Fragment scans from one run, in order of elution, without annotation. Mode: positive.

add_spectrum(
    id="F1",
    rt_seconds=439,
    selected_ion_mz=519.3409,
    data=[(519.340, 100.0), (517.375, 14.1), (517.327, 9.4), (516.831, 6.7), (516.326, 8.7), (449.181, 3.7), (177.118, 3.0), (133.087, 7.2), (105.035, 3.7), (89.060, 4.7)]
)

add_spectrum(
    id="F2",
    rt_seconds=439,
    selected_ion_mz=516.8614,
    data=[(449.181, 76.7), (333.190, 60.5), (289.160, 60.5), (188.104, 64.3), (177.114, 100.0), (133.089, 65.1), (89.059, 89.9)]
)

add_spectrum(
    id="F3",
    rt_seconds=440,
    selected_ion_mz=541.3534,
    data=[(541.352, 100.0), (539.344, 5.3), (538.850, 7.3), (538.341, 13.3), (333.190, 4.7), (177.111, 5.1), (133.089, 9.5), (89.062, 6.0)]
)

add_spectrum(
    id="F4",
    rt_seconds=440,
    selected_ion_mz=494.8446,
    data=[(439.868, 29.7), (277.095, 35.5), (215.025, 36.7), (177.113, 40.9), (144.080, 41.7), (133.089, 100.0), (89.060, 48.2)]
)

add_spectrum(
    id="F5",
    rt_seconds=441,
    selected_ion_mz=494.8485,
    data=[(277.095, 34.2), (215.024, 35.3), (177.113, 35.7), (133.086, 100.0), (89.062, 81.0)]
)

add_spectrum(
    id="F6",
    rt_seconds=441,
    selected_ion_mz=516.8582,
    data=[(407.074, 30.4), (333.189, 44.0), (177.113, 43.6), (144.080, 35.6), (133.086, 100.0), (89.064, 57.2)]
)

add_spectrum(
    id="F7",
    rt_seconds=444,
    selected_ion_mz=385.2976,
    data=[(385.298, 100.0), (277.096, 3.6), (251.082, 5.7), (149.061, 4.4)]
)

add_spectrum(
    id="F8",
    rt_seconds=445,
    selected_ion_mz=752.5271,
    data=[(752.529, 39.4), (751.524, 100.0), (751.312, 0.6)]
)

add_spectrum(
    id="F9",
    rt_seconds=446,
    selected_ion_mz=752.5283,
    data=[(752.528, 37.6), (752.417, 1.4), (752.282, 0.5), (751.525, 100.0), (751.287, 0.6), (751.218, 0.6)]
)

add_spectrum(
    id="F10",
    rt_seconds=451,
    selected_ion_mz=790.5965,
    data=[(790.596, 15.5), (773.559, 5.9), (446.242, 12.9), (445.236, 61.2), (185.078, 7.3), (184.075, 100.0), (183.213, 9.5), (177.114, 17.8), (133.087, 30.5), (89.060, 15.2)]
)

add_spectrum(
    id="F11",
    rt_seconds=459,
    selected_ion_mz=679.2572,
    data=[(677.486, 7.1), (367.146, 2.9), (366.143, 22.0), (365.139, 100.0), (365.059, 1.4), (339.113, 2.4), (338.111, 12.0), (337.108, 49.4), (337.046, 1.3)]
)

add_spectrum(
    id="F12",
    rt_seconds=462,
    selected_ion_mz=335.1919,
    data=[(333.155, 23.0), (317.179, 20.2), (215.026, 15.4), (197.016, 29.2), (191.003, 16.2), (174.992, 21.7), (150.065, 41.9), (149.061, 100.0), (106.037, 14.8), (105.035, 54.2)]
)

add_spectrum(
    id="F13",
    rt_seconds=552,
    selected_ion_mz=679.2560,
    data=[(677.469, 1.1), (367.144, 2.3), (366.143, 20.6), (366.040, 1.2), (365.139, 100.0), (338.111, 7.6), (337.108, 45.6), (243.097, 1.1)]
)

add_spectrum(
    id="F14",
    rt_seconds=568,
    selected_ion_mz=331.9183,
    data=[(150.062, 5.5), (149.061, 100.0), (105.035, 27.0)]
)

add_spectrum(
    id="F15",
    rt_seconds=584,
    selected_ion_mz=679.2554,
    data=[(537.481, 1.3), (367.145, 4.3), (366.140, 21.6), (365.138, 100.0), (339.112, 1.3), (338.112, 11.2), (337.105, 54.8), (264.270, 1.7), (243.101, 1.2)]
)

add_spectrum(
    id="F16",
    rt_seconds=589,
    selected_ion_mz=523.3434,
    data=[(523.604, 10.8), (523.344, 100.0), (522.599, 28.5)]
)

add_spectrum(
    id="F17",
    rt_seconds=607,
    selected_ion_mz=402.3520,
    data=[(402.352, 47.8), (191.109, 8.7), (178.097, 16.4), (177.092, 66.8), (163.076, 10.1), (150.068, 13.5), (138.067, 40.0), (137.060, 100.0), (136.052, 41.8), (121.066, 8.3)]
)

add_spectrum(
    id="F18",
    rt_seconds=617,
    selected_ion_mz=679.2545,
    data=[(367.145, 3.8), (366.140, 20.1), (365.137, 100.0), (365.060, 2.4), (339.108, 1.3), (338.111, 8.4), (337.107, 36.5), (121.102, 1.3)]
)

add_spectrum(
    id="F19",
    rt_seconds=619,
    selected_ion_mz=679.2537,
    data=[(367.146, 1.9), (366.140, 24.2), (365.137, 100.0), (338.110, 8.8), (337.106, 44.1)]
)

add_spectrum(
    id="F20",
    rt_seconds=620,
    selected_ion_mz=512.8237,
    data=[(426.795, 8.6), (381.806, 7.8), (336.803, 8.0), (318.793, 6.1), (264.267, 32.5), (255.260, 6.4), (254.248, 12.7), (237.240, 15.8), (236.239, 100.0), (224.237, 9.7)]
)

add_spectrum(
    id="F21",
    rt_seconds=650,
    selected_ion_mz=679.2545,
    data=[(367.142, 2.0), (366.140, 20.4), (366.093, 1.6), (365.138, 100.0), (339.113, 1.7), (338.110, 7.9), (337.107, 46.5)]
)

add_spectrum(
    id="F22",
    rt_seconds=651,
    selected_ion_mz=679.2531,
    data=[(677.486, 2.0), (366.142, 23.8), (365.137, 100.0), (339.114, 3.8), (338.108, 13.1), (337.106, 48.2), (189.007, 1.9)]
)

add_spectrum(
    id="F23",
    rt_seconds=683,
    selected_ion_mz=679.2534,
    data=[(663.455, 10.8), (608.397, 7.5), (607.393, 10.3), (552.326, 6.1), (551.333, 14.7), (495.267, 11.8), (366.141, 21.9), (365.137, 100.0), (338.111, 8.6), (337.105, 48.0)]
)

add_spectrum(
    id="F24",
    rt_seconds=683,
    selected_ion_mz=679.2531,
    data=[(663.457, 8.4), (608.399, 5.9), (607.393, 7.9), (551.333, 9.8), (495.268, 7.1), (367.138, 3.4), (366.139, 24.0), (365.138, 100.0), (338.110, 10.9), (337.106, 44.1)]
)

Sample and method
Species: Homo sapiens
Acquired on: maXis
Preparation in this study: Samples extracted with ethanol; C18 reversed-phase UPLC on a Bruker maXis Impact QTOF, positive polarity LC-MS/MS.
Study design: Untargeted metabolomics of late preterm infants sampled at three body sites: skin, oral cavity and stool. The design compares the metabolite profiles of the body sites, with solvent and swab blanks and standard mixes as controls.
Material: feces
Clinical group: healthy late preterm infant
Method: C18 RP-UPLC maXis Impact positive mode
